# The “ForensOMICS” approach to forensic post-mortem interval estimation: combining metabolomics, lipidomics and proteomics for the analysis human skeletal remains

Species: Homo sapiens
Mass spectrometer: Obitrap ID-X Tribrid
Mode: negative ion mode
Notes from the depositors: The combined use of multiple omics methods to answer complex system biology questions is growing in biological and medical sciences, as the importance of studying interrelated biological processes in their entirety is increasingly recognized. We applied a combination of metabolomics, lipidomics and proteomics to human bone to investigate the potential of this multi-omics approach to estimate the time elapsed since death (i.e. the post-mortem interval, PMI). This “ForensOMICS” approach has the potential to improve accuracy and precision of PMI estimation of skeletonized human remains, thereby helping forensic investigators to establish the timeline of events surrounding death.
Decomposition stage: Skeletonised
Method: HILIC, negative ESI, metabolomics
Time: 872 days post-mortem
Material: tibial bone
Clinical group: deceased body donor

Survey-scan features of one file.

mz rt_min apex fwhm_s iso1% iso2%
908.5292 6.29 1.2e5 6 - -
1170.7958 6.29 1.1e5 6 77 22
917.5852 6.29 1.1e5 7 63 -
706.5003 6.29 1.0e5 6 25 -
905.5316 6.29 7.9e4 11 64 -
820.5160 6.29 7.6e4 7 46 -
674.5103 6.29 7.3e4 4 - -
1053.7800 6.29 7.2e4 6 70 -
614.4974 6.29 6.8e4 5 - -
971.6681 6.29 6.1e4 7 73 -
615.4958 6.29 5.5e4 8 - -
462.3701 6.29 5.0e4 6 - -
841.5452 6.30 1.8e5 6 29 -
1144.6868 6.30 1.7e5 7 - -
894.5668 6.30 1.2e5 8 - -
726.5482 6.30 1.2e5 7 44 -
847.5739 6.30 1.2e5 8 40 -
598.5027 6.30 1.1e5 7 - -
818.5983 6.30 8.0e4 6 - -
733.5800 6.30 6.2e4 7 - -
706.5967 6.30 5.5e4 11 52 -
936.5945 6.32 7.7e4 9 39 -
909.5328 6.32 5.5e4 7 - -
561.4474 6.33 1.7e5 15 - -
976.5152 6.33 5.8e4 4 - -
1143.6832 6.34 2.4e5 7 - -
893.5642 6.34 2.3e5 7 - -
1153.7120 6.34 2.0e5 7 68 25
781.5937 6.34 2.0e5 8 24 -
764.5264 6.34 1.7e5 6 47 13
1145.6842 6.34 1.5e5 7 44 -
646.5140 6.34 1.5e5 6 34 -
825.7341 6.34 1.1e5 9 - -
594.5080 6.34 7.2e4 7 51 -
629.4350 6.34 6.0e4 7 42 -
895.5689 6.34 5.7e4 6 - -
939.8198 6.34 1.0e5 10 83 47
678.5108 6.34 8.4e4 11 - -
682.4903 6.34 7.7e4 6 48 45
495.3226 6.34 6.1e4 5 - -
940.5808 6.34 5.3e4 6 70 -
529.4371 6.34 4.9e4 7 - -
913.5622 6.35 1.5e5 5 47 51
759.5242 6.35 5.2e4 12 - -
1059.5648 6.36 1.2e5 6 65 16
906.6124 6.37 2.9e5 6 56 19
589.4774 6.37 9.1e4 6 44 -
686.4653 6.37 6.7e4 5 48 -
597.4315 6.37 6.3e4 11 52 -
974.5992 6.37 5.9e4 6 57 -
486.4145 6.37 4.9e4 6 - -
607.4552 6.38 2.8e5 6 39 9
562.4569 6.38 2.0e5 5 33 31
708.5508 6.38 1.9e5 5 45 -
775.5911 6.38 1.7e5 5 66 14
821.5897 6.38 1.4e5 6 - -
596.4874 6.38 1.0e5 6 - -
767.5417 6.38 8.6e4 5 45 -
1077.7497 6.38 8.0e4 6 - -
826.7372 6.38 7.6e4 8 - -
679.5139 6.38 6.1e4 9 - -
742.5012 6.38 5.7e4 12 - -
618.3509 6.38 5.4e4 12 - -
897.7734 6.38 5.3e4 9 66 -
640.4743 6.38 4.9e4 5 - -
945.5952 6.38 4.8e4 4 55 -
756.4765 6.38 4.7e4 6 - -
691.5359 6.40 2.9e5 13 43 14
805.6661 6.40 1.6e5 6 58 22
648.4933 6.41 2.3e5 7 39 14
576.4742 6.41 1.9e5 6 40 42
1186.7830 6.41 1.3e5 6 97 71
1135.7124 6.41 7.1e4 6 109 85
672.4955 6.41 5.8e4 7 52 -
761.5308 6.42 1.9e5 8 - -
603.4932 6.42 1.2e5 6 44 -
1196.8118 6.42 1.1e5 6 67 28
1150.8063 6.42 9.1e4 6 71 32
1109.6982 6.43 2.1e5 6 79 63
1041.7058 6.43 1.5e5 5 67 46
1170.7962 6.43 1.0e5 5 - -
607.4925 6.43 8.3e4 4 47 -
867.5140 6.43 5.7e4 7 47 -
1051.7344 6.44 2.7e5 5 65 28
1119.7274 6.44 2.1e5 5 69 19
700.4873 6.44 1.9e5 9 42 -
743.6169 6.44 1.5e5 17 67 17
732.5607 6.44 6.8e4 7 40 -
654.4907 6.44 6.1e4 6 43 -
606.4718 6.45 2.4e5 10 - -
951.5239 6.45 2.2e5 7 49 18
877.5203 6.45 1.8e5 6 50 13
578.3650 6.45 1.4e5 5 34 -
511.1737 6.45 8.5e4 11 31 -
601.5218 6.45 7.9e4 5 42 -
590.4484 6.45 7.7e4 10 32 -
1125.7941 6.45 6.7e4 5 50 -
889.4922 6.45 6.3e4 4 33 -
687.5385 6.46 2.4e5 5 32 10
765.5728 6.46 1.8e5 6 56 21
799.5276 6.46 1.5e5 6 35 -
847.5577 6.46 1.3e5 6 38 -
945.5068 6.46 1.2e5 6 54 -
1019.5113 6.46 1.1e5 7 57 -
805.5214 6.46 1.1e5 6 54 40
873.5081 6.46 7.8e4 5 41 50
714.5056 6.46 7.6e4 5 32 -
1091.7642 6.46 6.1e4 7 - -
1081.4813 6.46 5.0e4 7 - -
737.5349 6.47 2.2e5 6 39 38
1013.4943 6.47 7.8e4 7 54 -
584.4870 6.47 6.2e4 5 - -
764.5499 6.47 5.2e4 6 - -
589.4453 6.48 1.9e5 9 - -
1087.4985 6.48 4.8e4 8 67 -
548.5032 6.49 5.3e4 4 - -
813.0238 6.49 4.9e4 9 - -
481.4608 6.50 1.6e5 8 40 -
1175.7700 6.51 3.1e5 9 83 33
680.5562 6.51 1.9e5 7 42 -
716.5210 6.51 5.6e4 6 - -
863.6441 6.52 2.6e5 8 59 18
776.5420 6.52 1.4e5 8 44 16
773.5309 6.52 1.0e5 5 48 -
885.5954 6.52 9.2e4 6 45 -
890.6149 6.52 4.9e4 8 - -
826.5568 6.52 4.7e4 6 - -
849.5465 6.53 1.3e5 6 55 -
664.4773 6.53 1.1e5 8 61 -
853.5389 6.53 6.7e4 8 76 -
955.5935 6.53 5.0e4 6 57 -
1067.7951 6.54 1.3e5 8 65 26
819.6915 6.54 8.8e4 6 - -
985.6839 6.54 8.3e4 7 71 -
794.5534 6.54 7.6e4 6 - -
919.5424 6.54 5.8e4 6 - -
750.5299 6.54 5.5e4 11 - -
937.6058 6.55 2.7e5 7 51 18
838.6141 6.55 2.5e5 9 21 -
861.5894 6.55 1.9e5 6 51 -
913.6258 6.55 1.6e5 11 48 -
931.6011 6.55 1.1e5 5 53 -
855.5371 6.55 1.1e5 6 36 -
838.5497 6.55 1.0e5 7 - -
833.6140 6.55 7.1e4 5 - -
870.5441 6.55 5.1e4 7 - -
546.4953 6.55 5.0e4 22 - -
907.5799 6.56 2.8e5 6 66 28
803.5613 6.56 1.7e5 8 28 -
645.5287 6.56 6.5e4 5 45 -
607.4749 6.56 5.7e4 14 - -
641.5126 6.58 1.3e5 8 52 -
759.5116 6.58 7.0e4 5 - -
630.5290 6.58 6.6e4 7 - -
787.5459 6.58 5.8e4 6 - -
773.5771 6.59 2.5e5 7 53 13
874.7137 6.59 1.2e5 10 54 27
451.3773 6.59 1.2e5 5 41 -
662.5107 6.60 2.5e5 6 38 14
661.4676 6.60 1.9e5 6 - -
662.4726 6.60 1.7e5 6 33 -
588.4728 6.60 6.2e4 8 - -
949.6059 6.60 1.2e5 8 50 -
841.5653 6.60 5.9e4 7 51 -
713.5208 6.60 5.2e4 6 - -
737.4277 6.61 8.2e4 5 48 -
640.4404 6.61 7.3e4 6 46 -
669.5437 6.61 5.9e4 9 - -
700.5936 6.61 5.2e4 26 - -
777.5748 6.62 1.9e5 6 59 21
749.5311 6.62 8.4e4 7 - -
613.4221 6.62 7.9e4 5 49 45
509.4555 6.62 5.9e4 5 - -
727.4987 6.62 5.9e4 8 - -
380.2709 6.62 5.3e4 17 - -
615.4929 6.62 5.1e4 6 - -
730.3277 6.62 5.0e4 32 - -
634.4787 6.62 4.7e4 7 - -
835.6056 6.63 2.9e5 7 - -
959.6104 6.63 1.1e5 7 66 31
1141.9766 6.63 7.3e4 6 - -
629.5091 6.64 7.5e4 7 39 -
584.4870 6.64 5.5e4 5 61 -
612.5183 6.65 2.1e5 7 39 13
862.6247 6.65 5.4e4 7 - -
578.3650 6.66 1.4e5 6 39 -
602.4895 6.66 1.2e5 7 - -
603.4930 6.66 7.8e4 8 49 -
776.5866 6.66 7.5e4 7 - -
1142.9799 6.66 5.6e4 7 52 -
486.4145 6.66 4.8e4 9 42 -
781.5580 6.67 9.4e4 9 64 -
481.4608 6.69 3.0e5 7 40 6
683.5444 6.69 6.0e4 5 - -
521.4556 6.69 5.8e4 5 43 -
829.6685 6.69 5.5e4 6 - -
786.5710 6.70 2.6e5 6 42 13
776.5424 6.70 5.9e4 7 - -
892.4512 6.70 5.6e4 8 49 -
820.5119 6.71 1.2e5 6 72 27
367.3564 6.71 1.1e5 5 27 -
545.4918 6.71 1.0e5 25 - -
572.4878 6.71 5.1e4 4 57 -
802.5574 6.72 3.1e5 6 51 -
756.4767 6.72 2.7e5 6 44 15
702.5052 6.72 1.1e5 6 54 -
824.4637 6.72 1.0e5 7 50 -
723.5250 6.72 8.8e4 6 42 -
593.4400 6.72 8.0e4 8 42 -
562.4576 6.72 5.2e4 6 - -
818.4468 6.72 5.0e4 5 - -
962.6929 6.73 1.3e5 5 - -
741.6010 6.73 1.1e5 16 58 -
453.4293 6.73 4.7e4 8 - -
679.5607 6.74 2.6e5 5 44 -
598.5023 6.74 1.8e5 6 32 -
773.5397 6.75 2.6e5 6 39 -
622.4641 6.75 2.0e5 5 37 -
581.5239 6.75 1.7e5 6 40 -
699.5902 6.75 1.1e5 25 - -
900.7294 6.75 9.7e4 13 54 -
850.4782 6.75 7.4e4 5 39 -
695.5008 6.75 6.8e4 5 - -
782.4924 6.76 1.9e5 7 41 18
495.4762 6.76 1.9e5 8 40 -
613.4773 6.76 1.8e5 6 38 26
761.5316 6.76 1.8e5 6 57 -
710.4643 6.76 9.3e4 6 54 -
728.5204 6.76 7.3e4 6 42 -
664.4747 6.76 6.9e4 6 49 -
909.5141 6.76 4.7e4 6 54 -
593.4888 6.77 1.4e5 6 34 -
708.6121 6.77 8.5e4 6 45 -
550.4814 6.77 6.9e4 5 - -
855.5333 6.77 4.6e4 5 49 -
828.5730 6.78 2.8e5 6 45 18
668.5062 6.78 1.3e5 7 41 -
841.5262 6.78 9.0e4 5 51 -
779.6742 6.78 5.2e4 7 50 -
734.5323 6.79 1.2e5 6 42 -
639.5296 6.79 8.1e4 6 - -
573.4796 6.79 7.8e4 6 36 -
655.5252 6.79 6.3e4 6 43 -
699.4681 6.79 5.3e4 6 - -
812.5472 6.80 8.1e4 8 48 -
720.5154 6.80 4.7e4 6 - -
633.5036 6.81 2.0e5 6 37 -
601.4774 6.81 1.8e5 6 - -
570.5076 6.81 1.1e5 5 59 -
652.4748 6.81 9.2e4 5 - -
885.5527 6.81 6.8e4 6 - -
538.4817 6.81 5.9e4 6 44 -
718.5517 6.81 5.2e4 6 66 -
807.6198 6.82 2.0e5 7 46 12
673.4789 6.82 1.5e5 14 50 -
521.4916 6.82 1.3e5 6 36 -
730.4909 6.82 1.3e5 6 53 -
684.5006 6.82 1.3e5 6 44 -
698.4646 6.82 1.0e5 6 - -
701.5225 6.82 5.6e4 9 - -
995.5646 6.82 5.4e4 5 - -
817.5661 6.83 2.1e5 6 49 13
927.5781 6.83 1.6e5 7 59 47
797.5899 6.83 7.6e4 6 - -
790.5574 6.83 7.0e4 8 55 -
646.4791 6.84 2.4e5 6 42 -
863.5625 6.84 7.4e4 11 - -
701.6053 6.84 6.4e4 12 38 -
563.5217 6.84 6.2e4 10 - -
753.6006 6.84 5.5e4 7 - -
535.4710 6.84 4.9e4 7 - -
1141.5674 6.85 4.9e4 7 71 -
1073.5809 6.86 1.2e5 6 51 -
593.4400 6.88 2.8e5 5 36 11
607.5397 6.88 2.1e5 9 33 -
648.4823 6.88 8.9e4 7 61 -
573.4644 6.88 7.1e4 4 - -
759.5111 6.88 7.0e4 5 - -
619.5035 6.88 5.9e4 4 50 -
697.5746 6.88 5.8e4 9 - -
673.5264 6.88 5.2e4 7 48 -
694.4695 6.89 2.2e5 6 57 17
721.5168 6.89 8.0e4 8 48 21
563.4295 6.90 8.7e4 5 35 -
675.4832 6.90 6.9e4 7 - -
823.5656 6.90 5.7e4 8 - -
770.5759 6.91 1.0e5 7 60 -
621.4713 6.91 7.8e4 6 50 -
597.5110 6.91 5.7e4 4 - -
661.5266 6.92 9.9e4 5 27 -
1135.7151 6.92 6.0e4 7 - -
739.5856 6.92 5.6e4 20 62 -
656.4358 6.92 4.9e4 5 - -
697.4080 6.92 4.9e4 36 - -
629.4162 6.93 5.7e4 5 - -
1017.2191 6.94 6.3e4 4 62 38
753.4216 6.94 4.9e4 5 63 -
1025.2490 6.95 2.9e5 5 100 97
727.5373 6.95 1.6e5 5 - -
592.4881 6.95 1.4e5 6 - -
602.5251 6.95 8.5e4 5 - -
744.4784 6.95 5.7e4 6 71 -
1042.2388 6.95 5.6e4 5 93 84
1015.2200 6.95 5.5e4 4 82 -
1136.7182 6.95 5.5e4 9 - -
858.7190 6.95 5.2e4 5 58 -
829.5675 6.96 1.8e5 6 44 -
798.5715 6.96 1.1e5 5 69 18
740.5213 6.96 1.1e5 8 52 -
717.5373 6.96 7.3e4 6 54 -
635.4620 6.97 8.1e4 5 31 -
466.3007 6.97 6.2e4 34 - -
728.5401 6.97 6.0e4 6 - -
1109.6992 6.98 1.2e5 6 67 60
608.4428 6.98 1.0e5 5 - -
573.4397 6.98 6.2e4 5 - -
897.5539 6.98 5.9e4 6 - -
1119.7278 6.98 5.4e4 5 76 -
716.5656 6.98 4.7e4 5 51 -
648.4949 6.99 2.5e5 6 45 -
507.4764 6.99 2.4e5 20 38 -
987.5360 6.99 1.2e5 6 - -
922.5992 6.99 8.6e4 7 50 -
493.4607 6.99 6.3e4 7 - -
944.6822 6.99 6.3e4 6 64 -
512.4302 6.99 5.8e4 5 - -
919.5494 7.00 3.0e5 6 54 16
675.5656 7.00 1.5e5 5 51 11
561.4865 7.00 6.7e4 7 - -
988.7094 7.00 4.9e4 6 65 -
754.5811 7.01 1.2e5 5 54 16
770.4927 7.01 1.2e5 7 38 -
749.5314 7.01 7.5e4 5 42 -
947.6112 7.01 5.5e4 5 47 -
1055.5234 7.01 5.4e4 6 55 -
669.5439 7.01 4.8e4 7 68 -
833.6346 7.02 2.5e5 6 59 -
823.6066 7.02 1.4e5 6 49 35
509.3500 7.02 9.2e4 68 - -
988.5392 7.02 8.8e4 5 - -
1027.6297 7.02 6.8e4 6 53 -
657.5321 7.02 6.3e4 8 51 -
838.4790 7.02 4.6e4 6 - -
687.5421 7.03 1.2e5 5 46 -
690.4944 7.04 1.2e5 7 53 -
834.5275 7.04 7.2e4 5 70 -
775.5466 7.05 2.6e5 6 48 21
586.5029 7.05 8.1e4 8 50 -
710.5218 7.06 3.1e5 6 41 39
562.5182 7.06 1.4e5 6 41 -
617.3527 7.06 1.4e5 125 - -
604.4884 7.06 1.2e5 8 - -
1174.7825 7.06 1.0e5 6 68 63
836.6037 7.06 8.6e4 6 46 -
737.5406 7.06 6.7e4 5 - -
576.4739 7.06 6.5e4 5 32 36
951.6213 7.06 6.1e4 6 52 -
1138.8057 7.06 5.3e4 6 57 -
778.5569 7.06 4.7e4 11 - -
635.5021 7.07 2.9e5 6 52 14
807.6213 7.07 1.2e5 8 66 19
726.4952 7.07 9.4e4 5 60 -
678.4904 7.07 8.6e4 5 36 -
439.2817 7.07 6.3e4 34 38 -
698.4965 7.07 6.3e4 5 - -
680.5049 7.07 5.2e4 8 - -
699.4955 7.07 5.0e4 17 - -
675.3877 7.08 9.8e4 70 - -
724.4802 7.08 9.0e4 4 68 -
809.5894 7.08 6.1e4 6 73 -
602.4895 7.09 2.8e5 9 - -
627.4928 7.09 2.6e5 6 43 -
629.5083 7.09 1.8e5 9 48 -
675.5476 7.09 1.6e5 6 21 -
819.6193 7.09 1.3e5 6 42 -
519.3886 7.09 6.1e4 26 - -
564.4972 7.09 6.1e4 6 - -
649.5139 7.09 6.0e4 5 - -
762.5653 7.09 5.9e4 7 - -
896.6192 7.09 5.8e4 6 52 -
463.3257 7.09 5.7e4 41 - -
670.4698 7.09 4.9e4 7 - -
606.5080 7.10 1.9e5 6 38 -
533.4919 7.10 1.0e5 13 49 -
498.3470 7.10 7.2e4 9 39 -
568.4923 7.11 2.4e5 6 41 -
456.4038 7.11 2.1e5 5 33 -
633.5216 7.11 1.3e5 4 42 -
904.6148 7.11 1.1e5 5 54 -
411.2684 7.11 4.6e4 10 - -
446.3751 7.12 2.7e5 5 29 25
473.3943 7.12 2.2e5 5 32 -
569.3344 7.12 2.2e5 12 47 14
546.4638 7.12 2.1e5 5 42 34
884.7345 7.12 1.9e5 5 54 22
573.4826 7.12 1.6e5 5 42 -
603.4933 7.12 1.5e5 9 - -
558.4634 7.12 1.3e5 6 - -
932.6830 7.12 1.3e5 5 62 21
660.5394 7.12 9.9e4 5 52 -
